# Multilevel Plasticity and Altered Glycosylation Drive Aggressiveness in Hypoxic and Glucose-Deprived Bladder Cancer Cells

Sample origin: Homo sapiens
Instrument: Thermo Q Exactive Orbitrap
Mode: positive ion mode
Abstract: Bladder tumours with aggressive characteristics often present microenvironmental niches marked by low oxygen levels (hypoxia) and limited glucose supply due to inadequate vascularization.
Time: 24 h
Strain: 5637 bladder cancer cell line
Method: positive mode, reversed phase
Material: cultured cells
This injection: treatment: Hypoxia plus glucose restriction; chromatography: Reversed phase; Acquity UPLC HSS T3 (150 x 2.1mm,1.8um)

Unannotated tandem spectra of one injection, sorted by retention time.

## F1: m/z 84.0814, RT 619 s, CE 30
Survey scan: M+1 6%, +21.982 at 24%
53.622 (88)
58.443 (82)
68.991 (81)
72.166 (91)
75.866 (100)
76.120 (94)

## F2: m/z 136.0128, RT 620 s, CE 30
109.011 (100)

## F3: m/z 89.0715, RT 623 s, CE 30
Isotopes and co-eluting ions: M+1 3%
72.045 (100)
89.072 (7)

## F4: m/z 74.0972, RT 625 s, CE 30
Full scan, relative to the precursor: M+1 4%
56.050 (1)
56.906 (1)
61.994 (1)
74.097 (100)

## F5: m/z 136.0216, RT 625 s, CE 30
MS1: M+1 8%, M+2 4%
109.011 (2)
136.022 (100)

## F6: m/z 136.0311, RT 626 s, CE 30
109.011 (100)

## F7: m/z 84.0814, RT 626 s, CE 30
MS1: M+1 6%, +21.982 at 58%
52.760 (86)
53.168 (83)
53.184 (82)
61.419 (100)
61.943 (90)
77.998 (92)
78.803 (90)
79.387 (89)

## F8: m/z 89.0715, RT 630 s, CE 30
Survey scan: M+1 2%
72.045 (100)
89.072 (7)

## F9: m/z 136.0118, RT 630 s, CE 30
109.011 (100)

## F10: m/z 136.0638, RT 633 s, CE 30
109.011 (100)

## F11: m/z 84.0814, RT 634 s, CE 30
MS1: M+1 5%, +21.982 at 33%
56.329 (63)
58.727 (76)
78.080 (81)
84.081 (100)

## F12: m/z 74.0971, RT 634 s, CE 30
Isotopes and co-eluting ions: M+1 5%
58.066 (1)
74.097 (100)

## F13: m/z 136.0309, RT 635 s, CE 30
109.011 (100)

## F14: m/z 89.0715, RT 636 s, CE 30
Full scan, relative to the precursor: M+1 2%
72.045 (100)
89.072 (8)

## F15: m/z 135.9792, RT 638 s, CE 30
109.011 (100)
135.978 (40)

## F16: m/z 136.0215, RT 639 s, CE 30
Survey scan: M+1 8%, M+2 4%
109.011 (2)
136.022 (100)

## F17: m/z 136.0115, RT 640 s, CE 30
109.011 (100)

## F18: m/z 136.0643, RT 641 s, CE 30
109.011 (100)

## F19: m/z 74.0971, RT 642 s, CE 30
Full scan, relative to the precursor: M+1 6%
56.050 (1)
69.054 (1)
74.097 (100)

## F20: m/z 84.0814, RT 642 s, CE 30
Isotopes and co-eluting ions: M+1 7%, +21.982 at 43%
55.155 (59)
61.314 (81)
84.081 (100)

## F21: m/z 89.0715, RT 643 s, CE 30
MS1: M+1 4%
72.045 (100)
89.072 (7)

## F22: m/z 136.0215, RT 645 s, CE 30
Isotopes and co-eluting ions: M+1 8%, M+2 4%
109.011 (1)
136.022 (100)

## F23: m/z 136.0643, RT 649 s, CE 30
109.011 (100)

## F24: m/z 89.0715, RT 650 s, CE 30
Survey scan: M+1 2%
72.045 (100)
89.072 (8)

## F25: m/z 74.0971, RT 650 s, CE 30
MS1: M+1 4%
54.960 (1)
56.050 (1)
74.097 (100)

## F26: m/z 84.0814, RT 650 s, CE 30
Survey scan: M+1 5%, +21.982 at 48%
63.045 (93)
69.917 (83)
84.081 (100)

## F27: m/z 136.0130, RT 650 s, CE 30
109.011 (100)

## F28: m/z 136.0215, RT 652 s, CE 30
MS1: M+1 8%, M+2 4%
109.011 (2)
136.022 (100)

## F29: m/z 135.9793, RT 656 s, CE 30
109.011 (100)

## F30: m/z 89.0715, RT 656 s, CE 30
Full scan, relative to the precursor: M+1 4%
72.045 (100)
89.072 (8)

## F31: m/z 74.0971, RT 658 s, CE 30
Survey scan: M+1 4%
56.050 (1)
74.097 (100)

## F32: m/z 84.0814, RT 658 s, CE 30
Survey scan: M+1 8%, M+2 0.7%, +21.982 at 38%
55.402 (78)
57.609 (75)
59.386 (65)
60.290 (71)
61.976 (71)
63.859 (71)
64.307 (68)
71.145 (67)
84.082 (100)

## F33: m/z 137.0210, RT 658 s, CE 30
109.011 (100)
121.051 (30)
135.026 (28)

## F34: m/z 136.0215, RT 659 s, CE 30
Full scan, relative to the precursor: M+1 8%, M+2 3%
109.011 (1)
136.022 (100)

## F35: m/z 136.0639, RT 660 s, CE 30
109.011 (100)
136.063 (44)

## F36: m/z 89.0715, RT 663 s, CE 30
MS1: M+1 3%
72.045 (100)
89.072 (6)

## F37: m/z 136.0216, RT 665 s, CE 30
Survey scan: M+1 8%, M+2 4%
109.011 (2)
136.022 (100)

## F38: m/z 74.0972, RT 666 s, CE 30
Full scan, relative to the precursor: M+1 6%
74.061 (30)
74.097 (100)

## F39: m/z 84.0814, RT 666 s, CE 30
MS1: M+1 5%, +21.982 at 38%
79.527 (47)
84.081 (100)

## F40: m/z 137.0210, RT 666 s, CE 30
94.041 (21)
109.011 (100)
110.014 (17)
135.027 (26)

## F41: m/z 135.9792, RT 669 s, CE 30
109.011 (100)
135.978 (34)

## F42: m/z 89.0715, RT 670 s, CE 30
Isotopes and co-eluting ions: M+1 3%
72.045 (100)
89.072 (7)

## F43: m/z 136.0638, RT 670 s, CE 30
109.011 (100)
136.065 (31)

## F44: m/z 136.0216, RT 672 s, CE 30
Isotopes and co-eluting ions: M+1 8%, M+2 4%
109.011 (2)
136.022 (100)

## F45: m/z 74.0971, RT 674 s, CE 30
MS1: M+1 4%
56.050 (1)
58.066 (1)
74.097 (100)

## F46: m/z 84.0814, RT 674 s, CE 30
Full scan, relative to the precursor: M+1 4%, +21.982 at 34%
52.607 (51)
55.684 (53)
69.453 (66)
82.018 (100)
82.024 (62)
84.082 (89)

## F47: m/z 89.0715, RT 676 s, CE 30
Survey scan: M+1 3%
72.045 (100)
89.072 (6)

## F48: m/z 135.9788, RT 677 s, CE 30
109.011 (100)

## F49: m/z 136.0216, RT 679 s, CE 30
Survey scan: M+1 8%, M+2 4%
109.011 (2)
136.022 (100)

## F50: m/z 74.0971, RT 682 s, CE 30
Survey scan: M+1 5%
74.061 (30)
74.097 (100)

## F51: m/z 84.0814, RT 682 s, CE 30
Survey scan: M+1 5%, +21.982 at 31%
52.955 (53)
55.661 (53)
56.625 (52)
66.579 (59)
69.721 (70)
79.710 (68)
84.082 (100)

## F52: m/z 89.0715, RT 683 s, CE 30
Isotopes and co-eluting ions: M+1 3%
72.045 (100)
89.072 (7)

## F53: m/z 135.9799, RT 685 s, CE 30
109.011 (100)

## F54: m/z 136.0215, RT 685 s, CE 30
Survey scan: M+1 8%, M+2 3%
109.011 (2)
136.022 (100)

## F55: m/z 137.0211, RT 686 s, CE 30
94.041 (32)
109.011 (100)
121.051 (26)
135.026 (33)

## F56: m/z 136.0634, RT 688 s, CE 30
109.011 (100)
136.062 (56)

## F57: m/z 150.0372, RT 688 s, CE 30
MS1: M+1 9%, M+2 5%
109.011 (12)
150.037 (100)

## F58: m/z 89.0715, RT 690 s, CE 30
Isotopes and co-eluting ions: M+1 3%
72.045 (100)
89.072 (7)

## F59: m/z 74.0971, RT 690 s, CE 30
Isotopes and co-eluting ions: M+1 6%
58.066 (1)
74.097 (100)

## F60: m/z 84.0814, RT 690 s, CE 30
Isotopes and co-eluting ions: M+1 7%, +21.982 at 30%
54.215 (58)
69.235 (74)
84.082 (100)

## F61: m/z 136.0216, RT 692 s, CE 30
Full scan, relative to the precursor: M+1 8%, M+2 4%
109.011 (2)
136.022 (100)

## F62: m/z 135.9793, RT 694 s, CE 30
109.011 (100)
135.979 (22)

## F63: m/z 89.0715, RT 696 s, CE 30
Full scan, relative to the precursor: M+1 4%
72.045 (100)
89.072 (7)
